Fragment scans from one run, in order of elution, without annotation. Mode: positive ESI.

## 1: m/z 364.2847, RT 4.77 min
67.0548/6; 69.0706/5; 71.0858/4; 81.0705/9; 89.0600/4; 91.0545/9; 93.0704/4; 95.0861/6;
99.0809/4; 105.0701/24; 109.1012/33; 131.0853/19; 140.9094/4; 147.1167/55; 149.1336/5; 173.1324/51;
174.1357/4; 175.1480/22; 191.1430/100; 192.1458/10; 199.1477/9; 219.1380/24; 255.2107/15; 324.0413/4

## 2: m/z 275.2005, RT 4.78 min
55.0550/18; 67.0549/24; 69.0705/24; 79.0546/23; 81.0703/45; 83.0860/16; 91.0546/39; 93.0702/39;
95.0857/30; 105.0701/69; 107.0496/13; 107.0857/34; 109.0649/9; 109.1013/18; 117.0700/10; 119.0857/69;
121.1012/26; 123.0808/7; 123.1168/5; 131.0856/20; 133.1012/100; 135.0807/16; 135.1165/12; 137.0957/13;
145.1012/25; 147.1167/53; 149.0959/19; 157.1011/5; 159.1168/24; 161.0964/10; 161.1322/18; 171.1168/11;
173.1324/18; 203.1057/5; 257.1899/14; 275.2000/77

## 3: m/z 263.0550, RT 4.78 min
174.0309/12; 190.0260/5; 192.0415/6; 205.0126/4; 220.0364/12; 230.0207/17; 231.0238/2; 233.0078/13;
248.0313/100; 249.0346/11; 263.0547/77

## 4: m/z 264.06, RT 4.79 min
174.0309/15; 175.0348/3; 190.0257/6; 192.0414/8; 193.0490/4; 205.0127/7; 220.0363/14; 221.0398/3;
230.0207/16; 231.0241/5; 233.0078/15; 234.0107/4; 248.0313/100; 249.0347/27; 250.0364/4; 264.0580/24

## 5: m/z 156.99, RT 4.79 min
72.9377/2; 74.9380/31; 78.9975/6; 92.9484/10; 97.0079/17; 106.9921/35; 110.0715/3; 113.9638/2;
114.9664/2; 115.9642/100; 116.9731/2; 125.0025/59; 126.9554/3; 133.9745/23

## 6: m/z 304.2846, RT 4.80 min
55.0548/3; 56.0501/16; 57.0705/14; 58.0656/13; 60.0450/86; 67.0548/4; 69.0702/5; 71.0861/11;
74.0605/21; 79.0543/2; 81.0701/6; 83.0496/33; 83.0860/3; 84.0527/5; 84.8728/3; 85.1016/4;
86.0605/4; 88.0758/10; 95.0856/2; 105.0695/3; 107.0858/4; 109.1012/3; 118.0861/12; 121.1008/5;
122.0814/19; 145.1005/3; 160.1210/4; 208.8822/10; 226.8937/11; 256.2378/5; 256.2632/100; 257.2667/10;
268.2632/15; 276.8520/3; 286.2742/10; 304.2845/79

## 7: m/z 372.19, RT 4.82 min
83.0496/30; 106.0390/5; 145.0622/11; 163.0728/18; 173.0575/8; 173.0936/8; 187.0729/18; 187.1099/7;
188.0773/4; 227.1047/6; 227.1402/4; 229.0835/10; 231.0988/5; 243.1351/7; 255.0988/5; 257.1145/15;
258.1187/6; 270.1225/37; 271.1290/43; 272.1335/13; 297.1461/5; 297.1821/18; 298.1856/8; 309.1823/4;
311.1610/17; 312.1661/7; 325.1772/100; 326.1811/58; 327.1875/9; 337.1772/34; 338.1805/16; 339.1562/5;
353.1722/9; 354.1783/12; 355.1827/4; 372.1848/7

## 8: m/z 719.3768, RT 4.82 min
83.0495/10; 145.0623/6; 163.0729/7; 173.0560/3; 173.0935/5; 174.1011/2; 187.0730/6; 187.1092/4;
226.1327/2; 227.1404/4; 229.0833/6; 229.1202/2; 231.0989/4; 243.1355/6; 257.1145/16; 270.1224/70;
271.1292/28; 272.1338/4; 297.1458/5; 297.1823/18; 298.1876/4; 309.1826/5; 310.1523/5; 311.1613/14;
325.1771/99; 326.1837/35; 327.1900/5; 337.1773/31; 338.1803/4; 339.1573/7; 353.1712/20; 354.1799/46;
355.1829/7; 371.1827/100; 372.1858/12

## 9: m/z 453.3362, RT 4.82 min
81.0704/25; 83.0496/20; 93.0703/25; 95.0859/52; 105.0702/26; 107.0858/56; 109.1014/40; 119.0857/66;
121.1013/49; 123.1168/18; 131.0858/17; 133.1012/48; 135.1167/33; 145.1010/38; 147.1168/25; 149.1325/21;
159.1167/55; 161.1322/29; 163.1481/24; 173.1324/29; 175.1480/39; 177.1633/20; 187.1480/50; 189.1637/89;
191.1429/12; 191.1796/20; 199.1477/15; 201.1637/100; 202.1670/13; 203.1797/20; 213.1638/32; 215.1793/34;
217.1587/12; 219.1740/31; 243.2101/11; 407.3309/19

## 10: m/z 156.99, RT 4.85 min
72.9376/2; 74.9380/31; 78.9975/5; 92.9484/10; 97.0079/15; 106.9922/32; 110.0714/3; 113.9639/2;
115.9642/100; 125.0025/51; 126.9555/2; 133.9745/24

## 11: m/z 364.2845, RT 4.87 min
67.0548/3; 69.0702/2; 81.0703/16; 85.0652/6; 91.0545/11; 95.0859/6; 99.0810/3; 105.0702/18;
107.0855/5; 109.1013/31; 119.0856/6; 131.0855/26; 133.1013/8; 145.1012/7; 147.1168/60; 148.1196/3;
149.1326/3; 163.1122/3; 163.1480/5; 173.1325/59; 174.1360/6; 175.1480/21; 187.1482/3; 191.1429/100;
192.1464/8; 199.1480/9; 201.1645/2; 219.1375/16; 245.1537/2; 255.2107/15

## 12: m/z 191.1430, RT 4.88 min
67.0549/6; 69.0703/4; 71.0498/26; 79.0547/5; 81.0704/29; 85.0653/16; 91.0547/97; 92.0581/5;
93.0702/10; 95.0496/5; 95.0858/7; 97.0653/6; 99.0809/5; 105.0702/73; 106.0734/4; 107.0858/21;
109.0650/4; 111.0807/4; 117.0705/6; 119.0857/16; 121.1014/18; 131.0856/72; 132.0889/5; 133.1012/34;
135.0804/7; 145.1012/49; 146.1045/4; 147.1168/100; 148.1200/7; 149.0962/4; 149.1325/37; 163.1115/8;
163.1484/7; 173.1325/65; 174.1358/6; 191.1431/79

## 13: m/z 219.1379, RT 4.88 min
67.0548/5; 69.0705/4; 71.0497/10; 79.0547/4; 81.0704/17; 85.0654/7; 91.0546/42; 93.0704/9;
95.0859/8; 105.0702/40; 107.0858/12; 113.9638/7; 117.0701/16; 119.0857/28; 121.1012/7; 131.0856/73;
132.0887/7; 133.1012/19; 135.1170/5; 145.1012/39; 146.1048/4; 147.1168/41; 148.1202/4; 149.1324/22;
157.1014/7; 159.1169/20; 161.0963/4; 163.0755/5; 163.1483/5; 173.1325/100; 174.1359/14; 175.1484/6;
177.1273/34; 191.1430/18; 201.1273/13; 219.1381/46

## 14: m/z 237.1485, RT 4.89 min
71.0495/5; 81.0704/10; 85.0652/8; 91.0546/34; 95.0858/4; 99.0808/9; 105.0702/38; 107.0856/4;
119.0858/4; 121.1012/5; 131.0856/50; 133.1012/11; 145.1013/18; 147.1168/79; 148.1203/10; 149.1326/17;
159.1168/6; 163.1117/6; 163.1483/6; 173.1325/81; 174.1363/9; 177.1274/20; 183.9120/5; 191.1430/100;
192.1466/13; 201.1268/5; 213.9222/7; 219.1378/52; 220.1415/5; 237.1473/4

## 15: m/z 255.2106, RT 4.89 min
57.0705/2; 69.0705/6; 72.0814/3; 81.0704/11; 83.0860/4; 93.0703/6; 95.0859/10; 105.0702/10;
107.0859/13; 109.1015/10; 119.0858/10; 121.1015/7; 123.1170/3; 131.0856/10; 133.1012/8; 135.1169/5;
143.0854/11; 145.1012/14; 147.1168/14; 149.1326/3; 157.1011/16; 159.1168/17; 161.1324/9; 171.1167/16;
173.1325/14; 175.1483/3; 185.1324/20; 186.1373/3; 187.1480/9; 199.1481/35; 200.1524/5; 212.1561/4;
213.1637/22; 214.1674/3; 227.1793/5; 255.2107/100

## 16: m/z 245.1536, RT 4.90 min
69.0704/2; 81.0704/5; 93.0702/6; 95.0859/3; 105.0702/8; 107.0857/6; 109.1013/3; 119.0855/5;
121.1012/3; 131.0855/10; 133.1008/2; 143.0856/13; 145.1011/13; 157.1011/15; 159.1167/12; 171.1164/4;
185.0961/3; 189.0908/5; 199.1480/100; 200.1514/13; 201.1638/18; 202.1671/3; 217.1585/10; 227.1431/9;
245.1535/36

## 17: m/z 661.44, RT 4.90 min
257.1515/3; 258.1552/2; 323.1979/6; 324.2014/8; 341.2087/88; 342.2120/100; 343.2149/18

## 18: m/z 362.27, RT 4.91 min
67.0547/2; 69.0704/1; 81.0704/2; 105.0701/2; 107.0857/2; 109.1018/3; 133.1011/2; 147.1174/2;
158.1326/1; 173.1326/2; 191.1438/2; 344.2557/3; 349.6550/1; 362.2669/100

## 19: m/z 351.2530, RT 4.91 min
55.0549/10; 57.0343/11; 67.0548/36; 69.0706/17; 79.0547/38; 81.0703/56; 83.0860/14; 91.0546/29;
93.0702/79; 95.0858/42; 105.0700/47; 107.0857/65; 109.1014/21; 117.0700/11; 119.0856/61; 121.1012/70;
129.0699/9; 131.0853/22; 133.1012/74; 135.1167/72; 143.0852/11; 145.1010/32; 147.1167/78; 149.1324/44;
157.1009/12; 159.1166/30; 161.1322/55; 163.1480/9; 171.1168/20; 173.1322/16; 175.1478/27; 185.1329/21;
199.1483/14; 241.1949/21; 259.2055/100; 260.2086/13

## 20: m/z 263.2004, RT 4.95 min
55.0550/16; 57.0705/4; 67.0548/21; 69.0705/17; 79.0547/59; 81.0703/33; 83.0860/13; 91.0546/12;
93.0702/100; 94.0736/6; 95.0858/32; 97.1014/4; 105.0702/15; 107.0858/76; 108.0891/5; 109.1015/14;
119.0857/16; 121.1013/76; 122.1046/6; 123.1167/4; 131.0853/5; 133.1011/18; 135.1168/64; 136.1198/7;
145.1013/5; 147.1165/15; 149.1324/22; 157.1005/4; 161.1323/10; 166.0497/5; 171.1163/5; 175.1119/4;
177.1272/7; 185.1328/4; 248.0316/4; 263.2001/15

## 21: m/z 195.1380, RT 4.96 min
55.0548/16; 67.0548/60; 69.0704/17; 71.0497/8; 79.0547/42; 81.0339/40; 81.0703/100; 83.0496/30;
83.0859/14; 85.0651/6; 90.9482/11; 91.0545/21; 93.0702/73; 95.0493/9; 95.0858/45; 97.0652/18;
105.0702/11; 107.0856/31; 109.0649/6; 109.1013/8; 111.0806/8; 117.0700/19; 118.9249/6; 121.0648/15;
121.1013/14; 131.0854/24; 133.1010/30; 135.0806/12; 135.1166/55; 136.9353/7; 149.1324/24; 159.1165/26;
166.9953/8; 177.1273/16; 185.0059/9; 195.1378/28

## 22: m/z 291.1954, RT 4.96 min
55.0549/11; 57.0341/27; 67.0549/20; 69.0704/11; 71.0860/31; 79.0547/17; 81.0703/39; 83.0858/11;
91.0546/13; 93.0702/23; 95.0495/6; 95.0860/24; 99.0809/19; 105.0701/19; 107.0494/13; 107.0858/25;
109.0649/22; 109.1014/12; 117.0702/11; 119.0855/30; 121.0649/6; 121.1013/14; 131.0856/14; 133.1011/15;
135.0807/26; 135.1170/6; 145.1013/13; 147.0803/13; 147.1164/6; 149.0954/18; 157.1014/11; 159.1170/10;
161.0963/6; 175.1121/14; 273.1847/13; 291.1949/100

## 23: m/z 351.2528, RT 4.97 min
55.0548/10; 67.0548/35; 69.0705/13; 79.0547/39; 81.0703/48; 83.0859/10; 91.0546/30; 93.0702/72;
95.0858/44; 105.0701/43; 107.0858/51; 109.1014/17; 117.0700/12; 119.0856/63; 121.1013/55; 131.0856/27;
133.1012/64; 134.1046/7; 135.1168/61; 143.0853/11; 145.1012/36; 147.1167/75; 149.1323/39; 157.1016/14;
159.1168/32; 161.1324/49; 163.1479/11; 171.1165/20; 173.1324/20; 175.1480/23; 185.1324/23; 199.1477/16;
231.2108/7; 241.1946/21; 259.2055/100; 260.2085/14

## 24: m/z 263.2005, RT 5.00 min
55.0550/12; 57.0706/4; 67.0550/23; 69.0706/16; 79.0549/51; 80.0581/3; 81.0705/27; 83.0862/12;
91.0547/11; 93.0704/100; 94.0738/4; 95.0861/27; 97.0652/3; 97.1018/5; 105.0704/13; 107.0860/69;
108.0893/4; 109.1016/16; 117.0701/3; 119.0860/18; 121.1016/67; 122.1049/5; 131.0860/6; 133.1015/19;
135.1171/63; 136.1204/5; 143.0854/3; 145.1014/3; 147.1169/12; 149.1328/21; 159.1170/5; 161.1322/8;
171.1169/6; 185.1329/5; 221.1540/4; 263.2018/11

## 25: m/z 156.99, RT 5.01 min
72.9379/2; 74.9383/30; 78.9977/4; 92.9487/10; 97.0082/14; 106.9925/28; 110.0718/3; 113.9642/2;
115.9646/100; 125.0029/45; 133.9750/24

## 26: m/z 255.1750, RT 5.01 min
55.0551/8; 67.0549/4; 69.0707/9; 72.0816/8; 81.0706/10; 83.0863/9; 95.0862/34; 97.1017/3;
109.1017/20; 121.0653/14; 135.0808/8; 147.0807/44; 147.1171/3; 148.0837/3; 159.0809/16; 161.0965/38;
162.0999/4; 171.0808/29; 172.0847/3; 173.0966/20; 174.1001/3; 175.1123/7; 184.0887/3; 185.0965/100;
186.1002/12; 187.1121/8; 199.1122/76; 200.1159/8; 211.1121/4; 212.1196/6; 213.1278/43; 214.1315/5;
226.1358/20; 227.1427/12; 240.1511/4; 255.1749/76

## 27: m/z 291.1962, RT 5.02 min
55.0183/16; 55.0549/20; 57.0342/32; 67.0548/35; 69.0705/10; 79.0548/27; 81.0704/67; 85.0651/8;
91.0546/20; 93.0702/34; 95.0860/24; 105.0699/21; 107.0490/9; 107.0859/46; 109.0648/66; 117.0702/22;
119.0857/29; 121.1014/25; 123.0805/9; 129.0700/10; 131.0854/35; 133.1015/10; 135.0802/100; 135.1164/8;
145.1011/22; 147.0796/15; 147.1172/7; 149.0963/25; 157.1015/8; 159.1163/8; 161.0960/24; 163.1118/10;
171.1159/7; 217.1599/7; 273.1846/10; 291.1948/37

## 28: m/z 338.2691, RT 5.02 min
55.0550/3; 62.0607/100; 67.0548/6; 69.0705/4; 71.0861/32; 79.0549/5; 81.0704/13; 83.0862/3;
93.0701/10; 95.0858/12; 97.1015/2; 99.0807/26; 105.0698/5; 107.0855/9; 109.1014/3; 119.0859/5;
121.1016/9; 133.1012/5; 135.1165/8; 145.1008/5; 149.1320/2; 151.1121/5; 161.1324/7; 163.1116/2;
179.1431/11; 222.1853/19; 240.1956/6; 320.2586/39; 321.2605/7

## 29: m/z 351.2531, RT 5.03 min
55.0549/12; 67.0548/36; 69.0705/13; 79.0547/37; 81.0704/52; 83.0860/10; 91.0546/26; 93.0703/68;
95.0859/45; 99.0809/7; 105.0702/47; 107.0858/59; 109.1014/16; 117.0700/12; 119.0857/57; 121.1013/61;
129.0698/7; 131.0853/26; 133.1012/76; 135.1169/57; 143.0847/13; 145.1011/31; 147.1167/83; 149.1323/35;
157.1013/11; 159.1168/34; 161.1324/50; 163.1481/11; 171.1169/20; 173.1323/14; 175.1480/20; 185.1333/22;
199.1479/18; 241.1949/20; 259.2055/100; 260.2082/14

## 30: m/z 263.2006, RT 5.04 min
55.0549/16; 57.0706/5; 67.0548/25; 69.0705/18; 79.0547/60; 80.0581/6; 81.0703/36; 83.0860/12;
91.0546/13; 93.0702/100; 94.0735/11; 95.0859/28; 97.1016/5; 105.0701/14; 107.0858/62; 108.0891/9;
109.1014/17; 119.0856/17; 121.1013/65; 122.1046/11; 131.0857/5; 133.1011/20; 134.1044/4; 135.1167/59;
136.1201/12; 143.0853/3; 145.1012/3; 147.1167/14; 148.1202/4; 149.1324/20; 150.1357/4; 157.1012/4;
159.1170/3; 161.1324/9; 171.1162/3; 263.2002/9

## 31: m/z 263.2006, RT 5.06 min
55.0550/14; 67.0548/24; 69.0705/17; 79.0547/59; 81.0703/34; 83.0860/15; 85.0651/4; 91.0545/13;
93.0702/100; 94.0735/4; 95.0859/33; 97.1015/5; 105.0701/14; 107.0858/68; 108.0891/5; 109.1015/17;
117.0697/4; 119.0856/19; 121.1013/76; 122.1046/6; 123.1171/2; 131.0856/6; 133.1012/20; 135.1168/71;
136.1199/5; 145.1013/6; 147.1169/18; 149.0963/2; 149.1324/22; 157.1013/4; 159.1168/4; 161.1326/11;
171.1166/5; 185.1324/4; 227.1791/4; 263.2009/17

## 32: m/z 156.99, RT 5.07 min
72.9377/2; 74.9381/30; 78.9975/5; 92.9484/11; 97.0079/14; 106.9922/30; 110.0714/3; 113.9639/2;
115.9642/100; 125.0026/47; 126.9554/2; 133.9746/23

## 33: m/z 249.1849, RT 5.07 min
57.0705/5; 67.0547/8; 69.0704/17; 81.0704/22; 83.0861/10; 93.0701/15; 95.0859/50; 97.1015/6;
105.0701/14; 107.0858/31; 109.1014/37; 111.0808/6; 119.0855/20; 121.1013/23; 123.0806/6; 123.1168/16;
133.1011/32; 135.1168/14; 137.0599/6; 139.0751/9; 147.1167/46; 148.1207/5; 149.1325/9; 161.1322/20;
165.0914/5; 175.1116/7; 175.1479/7; 179.1065/8; 189.1637/19; 193.1223/12; 203.1793/100; 204.1827/19;
213.1629/10; 226.9541/6; 231.1741/30; 249.1846/33

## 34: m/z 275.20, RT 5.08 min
55.0550/21; 67.0548/27; 69.0705/27; 79.0547/27; 81.0704/33; 83.0859/19; 91.0546/57; 93.0702/44;
95.0859/34; 105.0702/100; 107.0858/27; 109.0650/6; 109.1014/10; 117.0701/6; 119.0855/81; 121.1015/21;
123.0806/6; 131.0858/29; 133.1011/100; 135.0803/5; 135.1168/22; 145.1011/29; 147.1169/71; 149.0959/9;
157.1007/8; 159.1168/33; 161.1323/21; 169.1012/6; 173.1326/12; 183.1170/6; 187.1110/9; 188.1166/6;
200.1091/5; 226.8933/6; 229.1218/8; 275.2004/77

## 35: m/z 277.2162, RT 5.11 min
55.0549/17; 57.0705/10; 67.0548/29; 69.0704/28; 79.0547/58; 81.0703/52; 83.0861/16; 85.0651/9;
91.0546/15; 93.0702/100; 94.0736/5; 95.0859/43; 97.1014/11; 105.0704/17; 107.0858/74; 109.0650/5;
109.1014/26; 119.0855/22; 121.1014/65; 123.1168/13; 131.0853/5; 133.1010/24; 134.1045/8; 135.0801/5;
135.1167/64; 137.0595/27; 145.1013/9; 147.1168/21; 149.1324/37; 157.1008/5; 159.1165/10; 161.1320/12;
163.1485/5; 175.1483/5; 235.1688/5; 277.2162/26

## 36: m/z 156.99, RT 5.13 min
74.9380/28; 78.9974/4; 92.9484/10; 97.0079/11; 106.9922/25; 110.0714/2; 115.9642/100; 125.0025/40;
133.9745/23

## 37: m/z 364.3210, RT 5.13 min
57.0705/3; 67.0546/2; 71.0861/2; 81.0702/6; 86.0604/5; 88.0760/6; 91.0546/100; 93.0703/3;
95.0858/3; 102.0916/2; 105.0699/2; 109.1012/3; 118.0861/3; 133.1010/3; 147.1165/5; 242.2475/11;
256.2631/53; 257.2661/7; 259.2038/2; 272.2580/30; 273.2614/3; 364.3209/24

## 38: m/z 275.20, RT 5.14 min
55.0549/17; 67.0547/28; 69.0704/23; 79.0547/20; 81.0703/44; 83.0497/15; 83.0860/16; 91.0546/30;
93.0703/42; 95.0858/30; 97.0651/11; 105.0701/62; 107.0858/34; 109.0650/19; 109.1015/17; 117.0700/10;
119.0857/52; 121.0650/19; 121.1012/23; 123.0807/16; 131.0856/33; 133.1011/72; 135.0804/15; 135.1165/19;
145.1010/34; 147.1166/64; 149.0957/10; 149.1324/9; 159.1166/28; 161.0956/11; 161.1322/15; 163.1110/13;
173.1324/15; 175.1116/9; 257.1896/19; 275.2001/100

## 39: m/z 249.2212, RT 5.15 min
55.0549/16; 57.0706/5; 67.0547/38; 69.0705/18; 71.0496/9; 79.0547/53; 81.0704/55; 83.0860/9;
85.0652/4; 91.0545/22; 93.0702/100; 95.0858/48; 105.0701/25; 107.0492/4; 107.0857/67; 109.1014/27;
119.0858/30; 121.1012/72; 122.1045/4; 123.1167/5; 133.1010/37; 135.1167/66; 136.1198/4; 147.1168/24;
149.1324/31; 161.1322/12; 163.1478/8; 175.1472/8; 189.1643/3; 203.8813/12; 203.9377/10; 208.9428/5;
226.9276/9; 226.9548/11; 231.1738/4; 249.2191/15

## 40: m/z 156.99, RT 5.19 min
74.9380/30; 78.9974/4; 92.9484/10; 97.0078/12; 106.9921/25; 110.0714/2; 115.9642/100; 116.9729/2;
125.0025/37; 133.9745/24

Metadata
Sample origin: Euphorbiaceae
Mass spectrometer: Q-Exactive Plus
Preparation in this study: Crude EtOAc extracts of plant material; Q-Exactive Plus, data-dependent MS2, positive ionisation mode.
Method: Q-Exactive Plus, ddMS2, positive mode
Setting: New Caledonia
Extract: ethyl acetate
Material: plant crude extract
Project: New Caledonian Euphorbiaceae part1
MassIVE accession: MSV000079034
